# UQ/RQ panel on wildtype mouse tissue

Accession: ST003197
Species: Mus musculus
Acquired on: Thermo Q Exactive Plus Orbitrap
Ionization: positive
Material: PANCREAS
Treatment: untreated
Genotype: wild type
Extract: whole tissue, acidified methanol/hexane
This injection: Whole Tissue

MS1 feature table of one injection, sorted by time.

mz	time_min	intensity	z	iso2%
910.688	4.25	2.3e4	-	-
652.553	4.26	3.3e4	-	-
880.643	4.26	3.1e4	1	-
659.520	4.26	2.8e4	-	-
666.584	4.26	2.0e4	-	-
990.699	4.26	1.9e4	-	-
797.623	4.26	1.9e4	-	-
920.713	4.26	1.7e4	-	-
879.286	4.27	3.7e4	-	-
657.513	4.27	3.5e4	-	-
804.536	4.27	3.1e4	-	-
884.686	4.27	3.0e4	-	-
881.292	4.27	2.7e4	-	-
905.527	4.27	2.5e4	-	-
731.407	4.27	2.5e4	-	-
883.670	4.27	2.4e4	-	-
908.690	4.27	2.1e4	-	-
683.636	4.28	5.0e4	-	-
684.552	4.28	3.1e4	-	-
813.635	4.28	2.2e4	-	-
759.582	4.28	2.0e4	-	-
696.604	4.28	1.9e4	-	-
817.613	4.28	1.7e4	-	-
796.667	4.29	2.5e4	-	-
910.701	4.29	2.3e4	-	-
660.495	4.29	1.9e4	-	-
757.467	4.29	1.8e4	-	-
858.660	4.29	1.7e4	-	-
827.654	4.29	1.6e4	-	-
731.558	4.30	2.5e4	-	-
687.395	4.30	2.4e4	-	-
766.651	4.30	2.2e4	1	-
801.627	4.30	1.9e4	-	-
754.631	4.30	1.8e4	-	-
957.734	4.30	1.8e4	-	-
919.728	4.30	1.7e4	-	-
779.622	4.31	4.1e4	-	-
624.558	4.31	3.6e4	1	-
659.527	4.31	2.9e4	-	-
673.538	4.31	2.8e4	-	-
717.563	4.31	2.7e4	-	-
862.480	4.31	2.6e4	-	-
703.565	4.31	2.5e4	-	-
615.481	4.31	2.5e4	-	-
670.528	4.31	2.3e4	-	-
857.667	4.31	2.3e4	-	-
798.664	4.31	2.1e4	-	-
892.696	4.31	2.0e4	-	-
668.595	4.31	2.0e4	-	-
973.724	4.31	2.0e4	-	-
695.609	4.31	1.7e4	-	-
800.626	4.31	1.7e4	-	-
944.701	4.31	1.6e4	-	-
738.631	4.32	5.1e4	1	23
757.626	4.32	4.4e4	-	-
771.594	4.32	3.8e4	-	-
657.522	4.32	3.5e4	-	-
909.692	4.32	3.4e4	-	-
934.603	4.32	3.1e4	-	-
663.013	4.32	3.0e4	-	-
912.722	4.32	2.6e4	-	-
946.723	4.32	2.4e4	-	-
742.574	4.32	2.4e4	-	-
972.733	4.32	2.3e4	-	-
858.677	4.32	2.2e4	-	-
833.594	4.32	2.0e4	-	-
654.579	4.32	1.9e4	-	-
886.692	4.32	1.6e4	-	-
705.506	4.32	1.6e4	-	-
790.656	4.33	3.9e4	-	-
893.715	4.33	2.6e4	-	-
645.502	4.33	2.3e4	-	-
689.527	4.33	2.2e4	-	-
699.540	4.33	1.9e4	-	-
622.549	4.33	1.9e4	-	-
918.695	4.33	1.6e4	-	-
808.658	4.34	4.4e4	-	-
830.657	4.34	3.3e4	-	-
650.550	4.34	2.1e4	-	-
695.439	4.34	2.1e4	-	-
970.751	4.34	1.6e4	-	-
858.701	4.36	3.6e4	-	-
721.054	4.36	3.3e4	-	-
828.678	4.36	2.8e4	-	-
700.558	4.36	2.8e4	-	-
779.093	4.36	2.7e4	-	-
869.706	4.36	2.5e4	1	-
701.420	4.36	2.5e4	-	-
746.519	4.36	2.2e4	-	-
772.616	4.36	2.2e4	-	-
905.666	4.36	1.7e4	-	-
724.499	4.37	4.0e4	-	-
802.669	4.37	2.4e4	-	-
752.515	4.38	5.3e4	1	-
670.637	4.38	2.1e4	1	-
733.546	4.38	2.0e4	-	-
940.741	4.38	1.8e4	-	-
854.684	4.39	3.6e4	1	-
734.562	4.39	2.5e4	-	-
885.706	4.39	2.3e4	-	-
